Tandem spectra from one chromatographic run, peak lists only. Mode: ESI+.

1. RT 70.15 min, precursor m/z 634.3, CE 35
199.0; 2.3
209.1; 3.0
238.1; 2.0
291.2; 4.9
295.1; 3.0
313.1; 7.3
323.1; 13.4
326.3; 3.3
359.1; 18.6
385.3; 3.5
402.2; 6.1
429.1; 4.0
461.0; 100.0
478.4; 4.4
479.2; 3.3
488.0; 6.7
505.3; 30.1
559.4; 4.5
599.1; 3.7

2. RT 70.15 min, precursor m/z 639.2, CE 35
291.0; 3.2
292.1; 3.2
339.0; 2.2
340.1; 2.1
501.1; 37.9
502.1; 100.0
581.4; 3.2
596.3; 2.3

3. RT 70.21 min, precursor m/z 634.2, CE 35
291.1; 7.0
313.0; 2.6
323.1; 11.1
359.2; 11.2
385.2; 2.1
402.4; 3.5
429.3; 4.5
461.1; 100.0
478.9; 5.3
505.3; 13.4
559.3; 2.1
598.9; 7.0

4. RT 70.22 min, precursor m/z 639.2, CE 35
291.2; 3.8
323.2; 2.6
339.1; 2.4
501.1; 100.0

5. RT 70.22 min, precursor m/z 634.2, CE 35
209.0; 4.6
235.1; 5.7
292.0; 4.0
295.3; 3.0
313.2; 8.6
322.5; 3.1
323.1; 6.3
324.1; 9.1
351.2; 3.1
359.2; 23.5
360.3; 9.4
385.2; 3.8
386.0; 4.2
402.2; 6.2
413.2; 3.1
430.2; 5.1
461.1; 53.1
462.2; 100.0
479.2; 5.5
480.0; 3.9
488.1; 7.0
505.2; 33.6
506.3; 26.3
549.4; 3.3
560.8; 3.3
599.5; 4.4
617.0; 3.7
617.8; 4.0

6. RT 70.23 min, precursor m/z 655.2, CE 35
517.2; 100.0
636.7; 2.1

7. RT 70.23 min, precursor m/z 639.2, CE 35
291.2; 2.6
292.1; 2.6
323.2; 3.8
324.3; 3.6
501.1; 63.0
502.1; 100.0

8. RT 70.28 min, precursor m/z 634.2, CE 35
292.2; 2.4
313.0; 3.1
314.2; 2.7
316.9; 2.5
323.1; 12.4
324.1; 7.5
327.2; 2.9
359.2; 15.5
360.2; 7.9
402.0; 2.7
403.1; 4.7
430.2; 2.4
461.2; 45.7
462.1; 100.0
463.6; 2.3
479.9; 5.6
505.3; 18.5
506.3; 3.4
560.3; 2.7
575.5; 3.6
599.9; 9.7
617.4; 2.2

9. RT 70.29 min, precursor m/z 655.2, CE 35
291.2; 4.0
317.0; 2.3
323.2; 3.5
517.1; 100.0
637.2; 3.9

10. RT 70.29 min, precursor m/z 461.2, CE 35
291.1; 4.9
292.1; 11.8
323.2; 4.2
324.2; 8.0
430.1; 100.0

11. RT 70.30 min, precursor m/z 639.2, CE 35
291.1; 3.3
292.2; 3.8
339.1; 2.7
340.1; 4.7
501.2; 66.0
502.1; 100.0

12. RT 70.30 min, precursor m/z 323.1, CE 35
161.0; 13.4
177.0; 12.6
199.1; 6.3
263.1; 2.7
291.1; 100.0
295.1; 14.9
305.3; 6.6

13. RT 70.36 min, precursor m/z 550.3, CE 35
403.2; 100.0
421.0; 9.7
475.3; 8.6

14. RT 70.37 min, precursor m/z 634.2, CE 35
291.4; 2.1
292.1; 2.3
323.1; 2.9
324.3; 2.6
359.2; 3.8
430.4; 2.2
460.4; 4.2
461.0; 33.0
462.1; 100.0
479.7; 7.5
488.3; 2.2
506.1; 5.3
600.0; 2.8
618.3; 2.5

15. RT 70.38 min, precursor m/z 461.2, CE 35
161.0; 2.1
176.9; 2.2
291.2; 5.8
292.2; 15.2
296.2; 2.3
323.1; 3.5
324.2; 9.4
338.2; 2.2
429.2; 8.9
430.2; 100.0

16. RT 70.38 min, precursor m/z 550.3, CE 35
178.9; 2.2
403.3; 100.0
404.3; 38.5
421.0; 13.7
422.2; 3.6
475.2; 7.3
476.3; 3.3

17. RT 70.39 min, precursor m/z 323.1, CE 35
161.0; 12.6
176.9; 12.4
199.1; 7.6
263.2; 2.7
291.1; 100.0
295.1; 15.1
305.1; 4.9
308.1; 2.2

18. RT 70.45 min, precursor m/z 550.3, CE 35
403.2; 100.0
421.1; 9.4
475.4; 6.4

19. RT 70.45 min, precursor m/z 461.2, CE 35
160.9; 2.5
177.0; 4.2
199.1; 3.1
291.0; 22.7
323.1; 17.5
337.1; 2.4
429.1; 100.0

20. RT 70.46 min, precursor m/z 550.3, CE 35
403.2; 100.0
404.2; 34.0
421.0; 13.4
422.1; 2.6
475.2; 7.4
476.2; 2.9

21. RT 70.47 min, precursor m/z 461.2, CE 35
161.0; 2.4
199.1; 2.1
291.1; 7.0
292.2; 12.1
323.2; 4.4
324.1; 10.7
338.1; 2.1
430.1; 100.0
444.7; 2.1

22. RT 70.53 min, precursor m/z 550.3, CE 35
403.2; 100.0
421.0; 9.6
475.3; 8.0

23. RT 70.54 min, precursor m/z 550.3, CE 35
179.1; 2.1
403.3; 100.0
404.2; 33.6
421.1; 12.7
422.1; 2.8
475.2; 7.1
476.2; 3.2

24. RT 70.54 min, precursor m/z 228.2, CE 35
95.0; 4.4
96.9; 3.9
109.0; 4.1
119.0; 2.1
133.1; 2.4
135.0; 2.4
147.0; 2.1
151.0; 5.5
175.1; 62.8
193.2; 100.0
210.2; 48.4
211.1; 70.6

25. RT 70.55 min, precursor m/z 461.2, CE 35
161.0; 2.4
177.0; 3.6
199.1; 2.1
291.1; 22.6
323.1; 24.2
337.1; 2.6
429.2; 100.0

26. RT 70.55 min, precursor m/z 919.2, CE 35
287.0; 100.0

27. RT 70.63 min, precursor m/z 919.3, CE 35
287.0; 100.0
757.2; 2.5

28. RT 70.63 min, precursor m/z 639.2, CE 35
291.0; 10.4
321.1; 2.1
323.1; 4.5
339.2; 3.2
501.1; 100.0
607.2; 2.6
621.0; 4.0
621.9; 5.2

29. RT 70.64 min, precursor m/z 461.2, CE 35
160.9; 2.2
177.0; 3.8
198.9; 5.4
291.1; 22.8
323.1; 40.5
429.2; 100.0
442.9; 2.8

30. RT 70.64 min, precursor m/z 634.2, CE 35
193.0; 3.9
197.0; 5.8
241.3; 7.1
290.8; 10.9
323.2; 13.0
381.8; 6.5
407.1; 5.7
411.3; 4.7
447.3; 5.5
461.0; 100.0
479.0; 3.8
482.3; 10.4
489.4; 5.1
505.1; 7.7
514.0; 4.9
518.3; 4.8
529.7; 5.6
540.2; 8.5
549.3; 9.6
559.6; 4.6
580.3; 4.0
595.3; 10.7
598.1; 8.4
598.9; 14.6
612.2; 16.1
615.0; 4.6
615.8; 10.5
616.4; 6.2

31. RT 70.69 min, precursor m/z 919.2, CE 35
287.0; 100.0

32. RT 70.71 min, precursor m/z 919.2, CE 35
287.1; 100.0
288.0; 20.5
625.9; 2.1

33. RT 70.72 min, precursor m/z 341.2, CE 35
307.2; 3.8
325.2; 100.0

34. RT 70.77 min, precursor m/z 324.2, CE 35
212.1; 2.7
268.1; 100.0

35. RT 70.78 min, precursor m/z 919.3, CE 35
287.0; 100.0
288.1; 23.8

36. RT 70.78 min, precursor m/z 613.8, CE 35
337.3; 13.7
343.1; 12.5
369.2; 15.1
381.3; 20.9
386.2; 13.6
394.2; 32.8
411.3; 23.3
420.3; 14.0
424.4; 15.1
436.1; 14.6
442.3; 11.0
475.0; 16.4
477.3; 18.0
485.3; 18.4
497.2; 37.8
498.2; 12.6
517.3; 30.3
536.2; 19.9
539.3; 16.0
549.5; 23.6
553.5; 13.0
567.5; 43.5
579.3; 16.0
581.5; 55.6
594.6; 23.5
595.4; 100.0
596.3; 56.3
613.4; 41.4

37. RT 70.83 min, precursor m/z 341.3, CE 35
307.3; 3.2
325.2; 100.0

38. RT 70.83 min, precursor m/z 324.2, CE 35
212.1; 3.4
268.1; 100.0

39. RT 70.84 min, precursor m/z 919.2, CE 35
287.1; 100.0
288.2; 28.8

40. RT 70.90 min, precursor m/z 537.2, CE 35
219.2; 38.6
233.0; 8.8
238.0; 11.6
264.0; 9.1
297.5; 10.9
299.4; 10.1
316.2; 9.2
377.3; 18.5
405.9; 11.4
410.5; 20.2
415.3; 8.4
432.9; 13.3
435.1; 11.6
449.7; 9.1
459.1; 32.6
464.9; 23.3
465.5; 20.1
468.4; 27.1
473.4; 13.6
474.3; 13.3
488.9; 8.6
492.3; 17.9
493.6; 11.3
501.4; 13.4
505.7; 24.4
507.3; 11.4
518.9; 35.4
519.5; 100.0

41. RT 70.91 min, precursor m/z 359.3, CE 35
121.0; 2.2
170.9; 2.1
207.3; 2.4
247.4; 4.3
251.2; 7.2
265.3; 5.0
269.3; 2.6
271.1; 4.1
285.3; 2.2
313.0; 2.2
315.3; 2.2
323.2; 11.8
329.1; 2.1
331.0; 3.1
341.2; 100.0

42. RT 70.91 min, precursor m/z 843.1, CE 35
280.9; 5.0
294.1; 11.3
324.8; 12.3
325.6; 7.4
389.4; 100.0
390.3; 13.9
465.0; 5.9
475.1; 6.8
529.0; 5.0
538.2; 10.7
559.6; 4.6
581.4; 22.2
595.3; 25.7
614.1; 12.9
649.1; 17.5
679.3; 8.2
680.8; 5.5
696.3; 14.4
701.0; 7.4
704.1; 41.7
707.5; 12.7
736.7; 5.5
759.2; 14.6
782.2; 36.4
799.4; 14.4
800.0; 20.8
825.2; 47.1
842.9; 3.8

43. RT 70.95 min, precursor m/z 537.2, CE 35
218.8; 38.9
240.0; 13.8
249.0; 13.1
275.1; 7.0
281.2; 17.4
316.4; 14.4
335.4; 11.8
342.3; 13.7
361.3; 29.7
401.4; 35.3
417.1; 14.7
430.3; 6.8
431.4; 21.3
437.6; 11.3
450.4; 18.2
460.5; 7.6
463.3; 26.7
479.5; 19.9
492.9; 33.4
493.7; 17.2
501.3; 16.7
502.9; 8.6
506.4; 15.4
508.5; 7.3
509.3; 7.7
518.6; 100.0
519.5; 16.2
527.3; 10.9

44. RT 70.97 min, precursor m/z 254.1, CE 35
145.9; 3.8
162.1; 2.5
164.1; 2.0
176.0; 3.5
188.0; 4.3
194.0; 2.1
206.1; 58.5
208.0; 2.3
210.0; 2.3
218.0; 26.3
226.1; 2.9
236.0; 100.0

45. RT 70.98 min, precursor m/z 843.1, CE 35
250.9; 31.3
305.2; 39.0
315.9; 100.0
328.6; 48.1
336.9; 16.3
339.2; 62.4
346.1; 27.9
428.2; 29.1
476.1; 23.8
531.2; 34.6
547.5; 15.5
582.5; 17.8
606.9; 22.9
616.4; 18.7
644.3; 17.8
703.1; 17.9
704.2; 31.5
709.7; 18.1
745.3; 16.4
776.2; 41.3
779.3; 18.6
782.2; 28.9
783.1; 20.3
797.4; 26.3
799.1; 54.7
812.1; 28.0
815.1; 34.6
824.4; 27.9

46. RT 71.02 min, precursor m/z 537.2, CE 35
161.0; 23.2
212.9; 21.7
219.2; 72.0
220.9; 29.8
314.4; 32.9
338.2; 28.0
345.4; 36.4
365.2; 30.5
376.4; 25.5
379.4; 73.4
403.3; 31.3
408.0; 32.9
416.8; 45.4
445.3; 36.2
447.0; 27.2
449.4; 94.5
458.2; 20.2
463.0; 37.7
464.8; 41.0
466.2; 23.0
479.1; 37.8
491.2; 56.0
493.5; 98.3
498.8; 95.7
501.4; 66.4
518.3; 84.8
519.3; 100.0
521.3; 78.6

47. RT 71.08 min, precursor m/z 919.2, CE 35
287.1; 100.0

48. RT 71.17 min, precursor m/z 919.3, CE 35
287.1; 100.0

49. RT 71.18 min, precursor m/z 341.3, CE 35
307.2; 4.1
325.2; 100.0

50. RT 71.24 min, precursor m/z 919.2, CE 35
287.0; 100.0

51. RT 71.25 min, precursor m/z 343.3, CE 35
307.1; 3.7
325.2; 100.0

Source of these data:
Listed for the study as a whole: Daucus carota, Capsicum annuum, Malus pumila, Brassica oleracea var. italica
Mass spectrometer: LTQ-FT (Thermo Fisher Scientific)
Sample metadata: organism: Daucus carota; tissue: root; isolate: KDRI2022_SE62_KP004
Dataset: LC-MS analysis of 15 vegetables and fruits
